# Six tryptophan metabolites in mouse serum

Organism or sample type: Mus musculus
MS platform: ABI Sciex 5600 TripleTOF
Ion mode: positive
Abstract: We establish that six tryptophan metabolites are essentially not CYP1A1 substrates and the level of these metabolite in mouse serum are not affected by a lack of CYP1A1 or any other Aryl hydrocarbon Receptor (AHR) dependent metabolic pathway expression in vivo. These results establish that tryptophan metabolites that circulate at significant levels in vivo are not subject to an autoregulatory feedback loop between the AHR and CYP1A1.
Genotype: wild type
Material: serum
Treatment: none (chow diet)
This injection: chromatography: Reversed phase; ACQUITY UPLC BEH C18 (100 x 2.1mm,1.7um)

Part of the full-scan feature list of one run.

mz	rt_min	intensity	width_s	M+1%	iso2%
483.3635	18.09	1.3e3	31	51	-
839.5517	18.09	1.2e3	23	-	-
820.5380	18.09	1.2e3	62	-	-
421.3304	18.09	1.1e3	18	-	-
779.5978	18.09	1.1e3	21	-	-
771.6044	18.09	9.7e2	101	-	-
352.1679	18.09	8.6e2	16	-	-
740.5417	18.09	6.3e2	18	-	-
867.6369	18.09	6.2e2	26	-	-
802.5880	18.13	1.6e3	60	-	-
788.5377	18.13	1.4e3	26	-	-
704.5168	18.13	1.3e3	23	-	-
578.4143	18.13	1.3e3	10	-	-
841.5993	18.13	1.2e3	18	-	-
739.5061	18.13	1.1e3	21	-	-
799.6006	18.13	1.0e3	21	-	-
773.6067	18.13	7.3e2	28	-	-
840.5702	18.17	2.0e3	21	-	-
715.5028	18.17	9.8e2	21	-	-
339.2892	18.17	9.5e2	21	-	-
309.1302	18.22	1.2e3	62	-	-
815.5565	18.22	1.1e3	21	-	-
729.6384	18.22	9.8e2	23	-	-
397.1820	18.22	8.6e2	129	-	-
863.0429	18.22	8.3e2	31	99	-
796.5037	18.22	8.0e2	26	-	-
124.0860	18.22	5.1e2	70	-	-
501.3756	18.26	1.8e3	28	-	-
813.5310	18.26	1.1e3	21	-	-
532.3494	18.26	9.1e2	36	-	-
457.3478	18.30	2.1e3	31	-	-
413.3208	18.30	1.2e3	23	-	-
732.4730	18.30	8.7e2	23	-	-
781.0946	18.30	6.5e2	23	-	-
814.5501	18.35	1.8e3	80	-	-
806.6166	18.35	1.7e3	18	-	-
678.4635	18.35	1.6e3	16	49	-
826.5879	18.35	1.3e3	62	-	-
690.4606	18.35	9.3e2	23	-	-
369.2973	18.35	6.7e2	16	-	-
823.5596	18.39	1.3e3	18	-	-
496.4167	18.39	1.0e3	23	-	-
250.1783	18.39	4.7e2	16	-	-
825.5851	18.43	1.3e3	39	-	-
789.5379	18.43	8.8e2	39	-	-
784.4974	18.43	8.5e2	31	-	-
763.5043	18.43	8.0e2	23	-	-
795.5504	18.43	6.7e2	21	-	-
852.5522	18.48	1.1e3	28	-	-
122.0956	18.48	1.1e3	179	-	-
792.6895	18.48	7.8e2	31	-	-
943.7099	18.48	5.3e2	13	-	-
228.1951	18.52	6.9e2	54	-	-
418.2460	18.56	1.0e3	41	-	-
781.0685	18.56	8.2e2	16	-	-
892.5844	18.56	6.9e2	18	-	-
487.3279	18.56	5.8e2	31	-	-
418.7447	18.61	1.9e3	54	67	-
906.5613	18.61	1.0e3	31	-	-
863.4007	18.61	9.6e2	57	-	-
801.5707	18.61	7.5e2	16	-	-
500.3096	18.61	7.3e2	34	-	-
126.9606	18.61	6.9e2	60	-	-
812.7781	18.61	3.4e2	13	-	-
788.6465	18.65	1.1e3	57	-	-
760.5713	18.65	8.5e2	16	-	-
338.3401	18.65	8.1e2	47	-	-
712.6133	18.65	7.6e2	16	-	-
779.6023	18.65	5.9e2	28	-	-
704.5153	18.65	5.6e2	31	-	-
420.2458	18.69	1.4e3	57	-	-
824.5483	18.69	1.2e3	31	-	-
420.7450	18.74	1.9e3	44	-	-
794.5540	18.74	1.7e3	62	-	-
905.4700	18.74	1.4e3	54	-	-
788.5242	18.74	1.4e3	34	-	-
664.4487	18.74	1.2e3	34	-	-
811.5223	18.74	1.2e3	39	57	-
880.5662	18.74	9.3e2	28	-	-
857.5876	18.74	8.6e2	31	-	-
686.4358	18.74	7.5e2	13	-	-
620.4021	18.74	6.9e2	21	-	-
750.5041	18.74	6.7e2	18	-	-
902.4548	18.74	6.2e2	18	-	-
597.8914	18.78	1.6e3	18	106	-
839.6288	18.78	1.5e3	96	-	-
801.6150	18.78	1.1e3	44	-	-
470.3682	18.78	9.1e2	26	-	-
809.5219	18.78	8.4e2	49	141	-
409.7523	18.78	8.1e2	28	-	-
746.5876	18.78	8.1e2	18	-	-
873.5231	18.78	7.7e2	16	-	-
873.6702	18.78	6.3e2	34	-	-
810.5206	18.82	1.5e3	28	62	-
503.3311	18.82	1.2e3	54	-	-
762.5042	18.82	9.5e2	39	-	-
577.5163	18.82	9.2e2	36	-	-
356.7928	18.82	8.1e2	36	-	-
797.5345	18.82	7.8e2	41	-	-
443.3345	18.82	7.7e2	47	-	-
868.5285	18.82	6.1e2	21	-	-
751.5661	18.86	1.6e3	31	-	-
366.3722	18.86	1.3e3	39	-	-
702.5591	18.86	1.0e3	23	-	-
899.6872	18.86	9.5e2	28	-	-
881.5737	18.86	9.4e2	36	-	-
421.7446	18.86	8.5e2	21	-	-
789.6167	18.86	8.4e2	18	-	-
827.5355	18.86	7.5e2	54	-	-
633.4051	18.86	6.6e2	18	-	-
213.1094	18.86	6.6e2	80	-	-
804.0398	18.86	6.1e2	26	-	-
383.3316	18.86	5.2e2	21	-	-
824.5304	18.86	4.4e2	18	-	-
821.5177	18.91	1.3e3	10	-	-
872.5573	18.91	1.1e3	23	-	-
813.5176	18.91	1.1e3	26	-	-
815.5423	18.91	1.0e3	18	-	-
840.6346	18.91	9.7e2	23	-	-
705.5749	18.91	9.7e2	36	-	-
700.4455	18.91	8.2e2	23	-	-
776.6032	18.91	7.5e2	31	-	-
367.3743	18.91	6.3e2	10	-	-
795.6097	18.91	5.9e2	16	-	-
98.9604	18.91	4.4e2	54	-	-
790.5455	18.95	2.1e3	21	-	-
731.5919	18.95	1.4e3	75	-	-
789.5301	18.95	1.1e3	18	-	-
805.0568	18.95	9.8e2	18	-	-
761.5859	18.95	9.4e2	28	-	-
862.5020	18.95	7.0e2	18	-	-
441.2079	18.95	7.0e2	39	-	-
431.3781	18.95	6.8e2	47	-	-
473.3155	18.95	6.0e2	13	-	-
353.1552	18.95	5.7e2	28	-	-
469.3625	18.99	1.8e3	41	-	-
356.2905	18.99	1.7e3	36	-	-
788.5377	18.99	1.6e3	16	-	-
801.5377	18.99	1.0e3	28	-	-
800.5789	18.99	8.3e2	16	-	-
970.7343	18.99	7.2e2	21	-	-
893.5945	18.99	5.9e2	23	-	-
250.1761	18.99	5.6e2	36	-	-
356.2939	19.04	1.7e3	39	-	-
446.3691	19.04	7.7e2	21	-	-
476.3110	19.04	7.0e2	28	-	-
421.2469	19.04	6.9e2	23	-	-
509.2764	19.04	6.9e2	23	-	-
551.4993	19.04	6.3e2	31	-	-
397.7513	19.04	6.3e2	26	-	-
544.3368	19.04	6.1e2	16	-	-
384.7451	19.04	5.0e2	23	-	-
467.3701	19.04	4.5e2	18	-	-
725.5535	19.08	1.2e3	18	-	-
756.6644	19.08	9.9e2	52	-	-
740.5158	19.08	8.3e2	16	-	-
411.7666	19.08	7.4e2	21	-	-
402.7736	19.08	7.2e2	31	52	-
768.6706	19.08	5.7e2	13	-	-
331.2613	19.12	2.0e3	10	27	-
385.3455	19.12	4.8e2	26	-	-
343.2843	19.17	2.1e3	18	44	-
603.2888	19.17	1.4e3	28	40	-
643.2805	19.17	1.2e3	23	-	-
621.2992	19.17	1.1e3	39	61	-
583.3194	19.17	4.1e2	13	-	-
363.1806	19.17	3.2e2	10	-	-
217.1036	19.21	3.1e2	13	-	-
289.2522	19.21	2.2e2	8	-	-
426.9954	19.21	1.5e2	10	-	-
60.0439	19.25	3.0e2	26	-	-
378.1855	19.30	2.6e2	10	-	-
363.0714	19.30	8.4e1	16	-	-
215.8871	19.38	8.3e1	13	-	-
61.0392	19.43	2.2e2	26	-	-
55.0087	19.43	1.8e2	28	-	-
135.9251	19.43	8.1e1	18	-	-
53.8443	19.43	7.6e1	18	-	-
243.8817	19.47	3.1e2	18	-	-
353.8310	19.47	2.6e2	16	-	-
312.8064	19.47	2.1e2	10	-	-
245.8788	19.47	1.2e2	18	-	-
225.9102	19.47	9.5e1	28	-	-
196.8847	19.47	7.5e1	10	-	-
355.8327	19.47	6.4e1	13	-	-
212.8800	19.51	6.4e2	16	-	-
253.9062	19.51	4.4e2	21	-	-
213.8862	19.51	3.7e2	26	-	-
313.8100	19.51	3.0e2	16	-	-
429.7316	19.51	2.0e2	16	-	-
360.8055	19.51	1.9e2	28	-	-
365.7846	19.51	1.8e2	18	-	-
550.6569	19.51	1.8e2	18	-	-
260.8859	19.51	1.7e2	18	-	-
332.8840	19.51	1.5e2	13	-	-
368.8385	19.51	1.5e2	16	-	-
425.7595	19.51	1.4e2	10	-	-
286.8798	19.51	1.4e2	21	-	-
184.8843	19.51	1.3e2	21	-	-
209.9389	19.51	1.3e2	16	-	-
362.7794	19.51	1.2e2	26	-	-
188.9370	19.51	1.0e2	23	-	-
341.8085	19.51	9.7e1	10	-	-
370.8333	19.56	7.4e2	16	32	-
286.8301	19.56	1.4e2	23	-	-
477.7263	19.56	1.3e2	21	-	-
239.0883	19.56	1.1e2	21	-	-
350.7788	19.56	8.4e1	16	-	-
285.8211	19.60	1.5e2	13	-	-
348.0694	19.60	1.1e2	10	-	-
479.7068	19.68	3.6e2	16	-	-
229.8813	19.68	1.7e2	16	-	-
330.8115	19.68	1.6e2	21	-	-
132.9610	19.68	1.4e2	21	-	-
99.9342	19.68	1.1e2	18	-	-
508.7091	19.68	1.1e2	13	-	-
279.0917	19.68	9.7e1	26	-	-
174.9547	19.68	9.2e1	23	-	-
104.9575	19.73	3.2e2	28	-	-
187.9584	19.73	2.2e2	18	-	-
245.8551	19.73	1.6e2	28	-	-
308.8609	19.73	1.3e2	13	-	-
276.8908	19.77	3.9e2	16	-	-
495.8111	19.77	1.3e2	18	-	-
274.8567	19.77	1.1e2	21	-	-
341.0899	19.77	1.1e2	31	-	-
185.8890	19.77	9.1e1	21	-	-
284.3183	19.81	1.6e2	16	-	-
